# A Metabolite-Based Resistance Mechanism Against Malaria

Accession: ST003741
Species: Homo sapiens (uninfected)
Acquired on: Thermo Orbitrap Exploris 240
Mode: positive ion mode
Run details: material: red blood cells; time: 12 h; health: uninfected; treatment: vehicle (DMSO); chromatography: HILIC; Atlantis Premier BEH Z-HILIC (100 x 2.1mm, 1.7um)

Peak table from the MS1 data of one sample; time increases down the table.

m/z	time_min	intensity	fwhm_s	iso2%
335.192	13.96	2.1e5	7	-
888.292	13.96	9.8e4	26	-
799.945	13.97	1.7e5	8	-
759.652	13.97	1.4e5	5	-
844.718	13.97	1.1e5	8	-
839.167	13.97	8.0e4	12	-
886.467	13.97	7.3e4	7	-
844.607	13.99	1.4e5	6	-
844.441	13.99	1.2e5	18	-
844.164	14.01	7.6e4	11	-
802.208	14.01	7.6e4	7	-
857.569	14.01	7.0e4	21	-
759.149	14.02	1.0e5	11	-
757.702	14.02	7.8e4	6	-
759.250	14.04	1.7e5	14	-
896.703	14.04	1.5e5	11	-
840.722	14.04	1.4e5	8	-
794.050	14.04	8.3e4	26	-
894.410	14.04	7.3e4	9	-
794.630	14.04	6.8e4	4	-
893.471	14.05	1.8e5	3	-
837.830	14.05	1.1e5	4	-
892.820	14.05	1.0e5	24	-
843.219	14.05	9.5e4	24	-
840.776	14.05	8.3e4	9	-
839.776	14.05	7.7e4	8	-
837.940	14.05	7.3e4	7	-
759.601	14.07	1.7e5	7	-
894.113	14.07	1.5e5	6	-
798.263	14.07	1.2e5	6	-
857.268	14.07	7.4e4	29	-
142.948	14.07	6.5e4	32	-
759.351	14.08	2.0e5	10	-
891.705	14.08	1.9e5	4	-
842.110	14.08	1.6e5	4	-
794.840	14.08	1.4e5	6	-
896.291	14.08	1.1e5	17	-
839.222	14.08	1.1e5	13	-
885.634	14.08	9.9e4	12	-
893.819	14.08	9.4e4	6	-
888.820	14.08	8.8e4	14	-
796.475	14.08	7.0e4	27	-
887.583	14.08	6.9e4	8	-
844.830	14.10	1.9e5	8	-
892.234	14.10	1.7e5	7	-
889.645	14.10	1.6e5	12	-
838.608	14.10	1.3e5	10	-
896.879	14.10	1.2e5	19	-
894.171	14.10	1.1e5	6	-
850.111	14.10	8.7e4	17	-
887.467	14.10	8.6e4	10	-
850.166	14.10	8.4e4	33	-
723.287	14.10	8.3e4	11	-
756.298	14.10	7.1e4	11	-
795.261	14.10	7.0e4	6	-
891.824	14.11	1.5e5	9	-
893.531	14.11	1.5e5	5	-
838.330	14.11	1.2e5	6	-
846.553	14.11	1.0e5	4	-
800.365	14.11	1.0e5	6	-
794.366	14.11	9.4e4	6	-
840.833	14.11	9.3e4	20	-
889.470	14.11	8.1e4	13	-
858.394	14.11	7.8e4	13	-
848.942	14.11	7.4e4	16	-
797.895	14.11	7.0e4	11	-
184.073	14.13	3.3e5	84	-
759.200	14.13	1.8e5	8	-
842.498	14.13	1.8e5	6	-
891.999	14.13	1.6e5	13	-
798.999	14.13	1.6e5	15	-
846.664	14.13	1.5e5	42	-
892.352	14.13	1.1e5	6	-
893.937	14.13	9.8e4	6	-
898.527	14.13	9.1e4	8	-
800.208	14.13	8.0e4	6	-
799.264	14.14	4.1e5	6	-
608.088	14.14	1.8e5	9	-
893.412	14.14	1.4e5	10	-
794.473	14.14	1.3e5	9	-
723.144	14.14	1.2e5	5	-
802.261	14.14	1.2e5	6	-
796.631	14.14	7.6e4	10	-
793.892	14.14	7.4e4	17	-
891.587	14.16	1.5e5	11	-
199.180	14.16	1.3e5	373	-
885.464	14.16	1.1e5	13	-
896.761	14.16	1.0e5	16	-
839.443	14.16	8.0e4	19	-
843.945	14.18	1.9e5	10	-
888.408	14.18	1.6e5	8	-
758.151	14.18	8.2e4	8	-
858.115	14.18	8.1e4	9	-
319.161	14.19	3.2e5	6	-
759.352	14.19	2.0e5	5	-
793.997	14.19	1.1e5	7	-
805.792	14.19	8.2e4	11	-
800.261	14.19	8.2e4	20	-
291.130	14.19	6.7e4	5	-
758.599	14.19	6.6e4	9	-
194.117	14.21	2.7e5	84	-
893.352	14.21	1.6e5	15	-
850.224	14.21	1.4e5	18	-
858.281	14.21	1.4e5	8	-
842.776	14.21	1.2e5	8	-
756.700	14.21	1.1e5	9	-
798.474	14.21	9.8e4	25	-
843.165	14.21	9.6e4	12	-
800.577	14.21	6.9e4	8	-
462.193	14.21	6.5e4	5	-
800.049	14.22	1.1e5	6	-
838.441	14.22	1.1e5	13	-
890.234	14.22	9.6e4	13	-
794.579	14.22	9.5e4	10	-
839.721	14.22	8.4e4	11	-
802.419	14.22	7.9e4	6	-
858.227	14.22	7.6e4	6	-
847.164	14.22	7.4e4	16	-
799.892	14.24	1.7e5	24	-
844.719	14.24	1.4e5	8	-
805.529	14.24	1.2e5	13	-
892.878	14.24	1.2e5	20	-
891.411	14.24	1.1e5	18	-
795.525	14.24	1.1e5	10	-
805.740	14.24	9.8e4	29	-
838.387	14.24	9.4e4	15	-
794.946	14.24	7.9e4	15	-
721.143	14.25	2.1e5	4	-
892.234	14.25	1.3e5	5	-
843.499	14.27	2.3e5	6	-
375.321	14.27	1.5e5	74	-
799.685	14.27	1.4e5	16	-
890.117	14.27	1.3e5	38	-
802.365	14.27	1.2e5	6	-
894.171	14.27	1.1e5	12	-
840.888	14.27	1.0e5	9	-
837.443	14.27	9.9e4	17	-
889.525	14.27	9.7e4	6	-
799.736	14.27	9.1e4	17	-
800.313	14.27	8.7e4	28	-
802.314	14.27	8.2e4	18	-
794.631	14.28	1.1e5	11	-
896.348	14.28	1.1e5	16	-
839.165	14.28	9.6e4	8	-
846.551	14.28	9.1e4	19	-
805.687	14.28	9.1e4	17	-
838.220	14.30	1.5e5	13	-
857.268	14.30	1.2e5	21	-
892.821	14.30	1.1e5	4	-
888.464	14.30	1.1e5	7	-
886.351	14.30	9.3e4	24	-
756.398	14.30	7.9e4	7	-
688.547	14.30	7.7e4	18	-
799.633	14.31	1.5e5	24	-
799.052	14.31	1.5e5	6	-
838.330	14.31	1.2e5	22	-
894.349	14.31	9.8e4	18	-
798.579	14.31	8.9e4	7	-
759.401	14.33	2.9e5	6	-
842.333	14.33	2.2e5	27	-
759.602	14.33	1.6e5	26	-
844.217	14.33	1.4e5	11	-
839.387	14.33	1.3e5	5	-
793.261	14.33	1.2e5	7	-
839.667	14.33	1.1e5	11	-
837.112	14.33	1.0e5	8	-
758.650	14.33	9.3e4	11	-
858.337	14.33	7.6e4	16	-
755.051	14.33	6.9e4	7	-
896.289	14.33	6.6e4	4	-
794.051	14.34	1.4e5	9	-
795.946	14.34	1.2e5	11	-
843.110	14.34	8.9e4	8	-
805.896	14.34	8.4e4	7	-
888.408	14.34	7.3e4	12	-
887.703	14.34	7.1e4	10	-
893.176	14.36	1.9e5	6	-
893.994	14.36	1.5e5	13	-
802.261	14.36	1.2e5	6	-
896.821	14.36	1.2e5	9	-
756.450	14.36	1.1e5	17	-
793.996	14.36	1.1e5	6	-
893.644	14.36	9.4e4	15	-
847.548	14.36	7.2e4	10	-
797.580	14.38	2.0e5	11	-
838.108	14.38	1.6e5	15	-
756.500	14.38	1.2e5	20	-
813.321	14.38	1.2e5	6	-
793.943	14.38	9.8e4	6	-
800.473	14.38	8.3e4	19	-
796.315	14.39	2.0e5	11	-
800.049	14.39	1.8e5	6	-
847.052	14.39	1.8e5	9	-
887.349	14.39	1.6e5	12	-
840.109	14.39	1.5e5	18	-
850.168	14.39	1.2e5	14	-
892.762	14.39	1.1e5	10	-
845.830	14.39	9.8e4	14	-
688.502	14.39	9.0e4	17	-
758.350	14.39	8.8e4	6	-
261.037	14.39	8.3e4	20	-
885.462	14.39	6.9e4	6	-
802.155	14.39	6.9e4	7	-
890.174	14.39	6.6e4	14	-
892.352	14.41	1.5e5	4	-
838.275	14.41	1.4e5	4	-
843.999	14.41	1.3e5	16	-
887.410	14.41	1.3e5	5	-
887.879	14.41	1.3e5	15	-
887.231	14.41	1.2e5	27	-
888.881	14.41	1.2e5	16	-
838.553	14.41	1.1e5	4	-
857.669	14.41	1.0e5	14	-
892.585	14.41	6.5e4	5	-
846.720	14.42	2.6e5	4	-
796.210	14.42	2.1e5	23	-
796.105	14.42	2.1e5	16	-
893.235	14.42	1.7e5	13	-
839.443	14.42	1.4e5	10	-
800.156	14.42	1.1e5	16	-
892.472	14.42	1.1e5	9	-
847.108	14.42	9.0e4	4	-
887.114	14.42	8.1e4	9	-
93.501	14.42	6.7e4	12	-
797.528	14.44	2.6e5	7	-
842.666	14.44	2.3e5	6	-
842.388	14.44	1.8e5	24	-
888.232	14.44	1.5e5	6	-
850.113	14.44	1.3e5	10	-
890.058	14.44	1.2e5	18	-
759.997	14.44	1.1e5	7	-
721.049	14.44	1.0e5	9	-
796.685	14.44	9.9e4	12	-
758.051	14.44	9.5e4	9	-
842.889	14.44	9.3e4	7	-
799.683	14.44	9.0e4	11	-
794.471	14.44	8.4e4	6	-
842.443	14.45	2.0e5	17	-
794.893	14.45	1.3e5	22	-
794.102	14.45	1.2e5	11	-
889.055	14.45	1.1e5	5	-
837.941	14.45	1.1e5	25	-
840.889	14.45	8.3e4	6	-
234.145	14.45	7.3e4	6	-
837.499	14.45	7.1e4	6	-
167.012	14.47	4.1e5	343	-
794.632	14.47	1.6e5	8	-
759.251	14.47	1.5e5	12	-
893.877	14.47	1.2e5	13	-
795.369	14.47	7.7e4	8	-
847.219	14.47	6.9e4	8	-
796.052	14.48	1.5e5	19	-
837.885	14.48	1.4e5	15	-
844.775	14.48	1.2e5	8	-
688.593	14.48	1.1e5	4	-
779.517	14.48	8.9e4	16	-
850.559	14.48	7.9e4	8	-
798.685	14.48	6.4e4	7	-
896.760	14.50	1.2e5	9	-
794.578	14.50	1.0e5	8	-
801.996	14.50	9.5e4	8	-
885.743	14.50	7.8e4	7	-
888.762	14.51	1.3e5	7	-
779.700	14.51	7.4e4	5	-
889.527	14.53	1.5e5	18	-
805.527	14.53	1.2e5	5	-
893.818	14.53	1.1e5	18	-
892.293	14.53	1.1e5	8	-
894.407	14.53	9.2e4	12	-
721.144	14.54	3.7e5	7	-
805.635	14.54	1.2e5	19	-
839.443	14.54	9.3e4	5	-
839.332	14.54	8.3e4	7	-
721.526	14.56	1.3e5	14	-
886.469	14.56	1.0e5	15	-
795.418	14.56	9.1e4	6	-
759.200	14.58	1.4e5	11	-
846.609	14.58	1.2e5	30	-
779.791	14.58	1.0e5	6	-
839.280	14.58	9.8e4	6	-
849.051	14.58	7.9e4	9	-
885.580	14.58	7.4e4	12	-
759.401	14.59	3.3e5	7	-
799.422	14.59	2.9e5	23	-
889.999	14.59	2.0e5	14	-
837.218	14.59	1.1e5	16	-
886.349	14.59	1.0e5	9	-
805.845	14.59	1.0e5	16	-
800.575	14.59	8.6e4	6	-
250.177	14.59	6.6e4	11	-
721.239	14.61	3.0e5	30	-
839.109	14.61	1.9e5	6	-
805.688	14.61	1.4e5	18	-
858.338	14.61	1.1e5	14	-
889.467	14.61	1.0e5	10	-
886.408	14.61	9.5e4	13	-
847.164	14.61	7.8e4	11	-
844.108	14.62	1.4e5	6	-
889.056	14.62	8.8e4	8	-
793.102	14.62	8.2e4	9	-
838.664	14.64	1.7e5	23	-
839.832	14.64	1.5e5	8	-
779.609	14.64	1.5e5	27	-
802.419	14.64	1.3e5	15	-
758.550	14.64	1.2e5	12	-
723.144	14.64	1.1e5	10	-
799.839	14.64	1.1e5	15	-
758.749	14.64	6.8e4	9	-
896.584	14.65	2.2e5	7	-
721.478	14.65	2.0e5	27	-
896.702	14.65	1.9e5	14	-
892.703	14.65	1.4e5	14	-
887.998	14.65	1.4e5	11	-
837.329	14.65	1.3e5	7	-
857.568	14.65	1.2e5	10	-
802.103	14.65	1.1e5	11	-
798.946	14.65	9.4e4	19	-
838.500	14.65	6.7e4	6	-
721.287	14.67	2.7e5	9	-
896.525	14.67	2.2e5	19	-
840.776	14.67	1.4e5	4	-
805.529	14.67	1.0e5	6	-
798.895	14.67	8.6e4	8	-
844.940	14.67	8.4e4	7	-
836.276	14.67	7.4e4	8	-
844.164	14.68	1.4e5	23	-
847.053	14.68	1.4e5	30	-
688.593	14.68	1.3e5	11	-
797.633	14.68	1.3e5	17	-
890.293	14.68	1.3e5	18	-
840.722	14.68	1.2e5	15	-
798.473	14.68	1.2e5	19	-
885.631	14.68	1.1e5	7	-
892.351	14.68	1.1e5	15	-
759.701	14.68	9.4e4	5	-
845.717	14.68	8.5e4	7	-
61.039	14.68	6.7e4	169	-
841.778	14.70	4.1e5	7	-
896.760	14.70	1.5e5	14	-
843.000	14.70	1.1e5	8	-
843.946	14.71	2.0e5	6	-
813.322	14.71	1.7e5	8	-
839.498	14.71	1.3e5	19	-
794.577	14.71	1.2e5	6	-
793.945	14.71	1.2e5	6	-
721.049	14.71	1.2e5	7	-
805.791	14.71	9.8e4	16	-
162.076	14.71	6.6e4	7	-
757.050	14.73	3.6e5	5	-
893.818	14.73	1.6e5	5	-
858.281	14.73	1.5e5	21	-
858.114	14.73	1.4e5	29	-
794.630	14.73	1.4e5	14	-
842.888	14.73	1.2e5	10	-
794.945	14.73	1.2e5	23	-
847.832	14.73	1.1e5	10	-
723.383	14.73	1.1e5	12	-
842.832	14.73	1.1e5	50	-
886.585	14.73	8.9e4	15	-
888.467	14.73	7.5e4	10	-
757.899	14.73	6.9e4	7	-
889.704	14.74	2.6e5	7	-
802.260	14.74	1.9e5	11	-
798.368	14.74	1.7e5	32	-
839.554	14.74	1.6e5	8	-
779.700	14.74	1.1e5	24	-
837.442	14.74	7.7e4	6	-
838.942	14.76	2.4e5	20	-
888.056	14.76	1.7e5	14	-
892.878	14.76	1.4e5	24	-
793.997	14.76	1.3e5	19	-
151.096	14.76	1.2e5	213	-
813.215	14.76	1.1e5	8	-
723.144	14.76	1.0e5	4	-
839.275	14.76	1.0e5	17	-
887.822	14.76	8.0e4	7	-
887.290	14.78	1.4e5	36	-
847.109	14.78	1.4e5	20	-
893.760	14.78	1.2e5	33	-
795.895	14.78	1.0e5	19	-
427.094	14.79	5.0e5	7	-
431.102	14.79	3.7e5	7	-
893.116	14.79	3.2e5	10	-
894.290	14.79	1.2e5	22	-
885.408	14.79	8.8e4	9	-
798.631	14.79	7.9e4	11	-
848.439	14.79	7.5e4	10	-
813.109	14.81	1.7e5	22	-
847.165	14.81	1.2e5	22	-
847.274	14.81	1.1e5	12	-
893.644	14.81	9.6e4	15	-
449.076	14.81	7.6e4	6	-
893.586	14.82	1.6e5	8	-
850.614	14.82	1.5e5	12	-
795.473	14.82	1.2e5	7	-
794.104	14.82	1.0e5	14	-
804.522	14.82	9.9e4	8	-
885.687	14.84	1.2e5	6	-
796.474	14.85	2.2e5	13	-
858.170	14.85	1.9e5	17	-
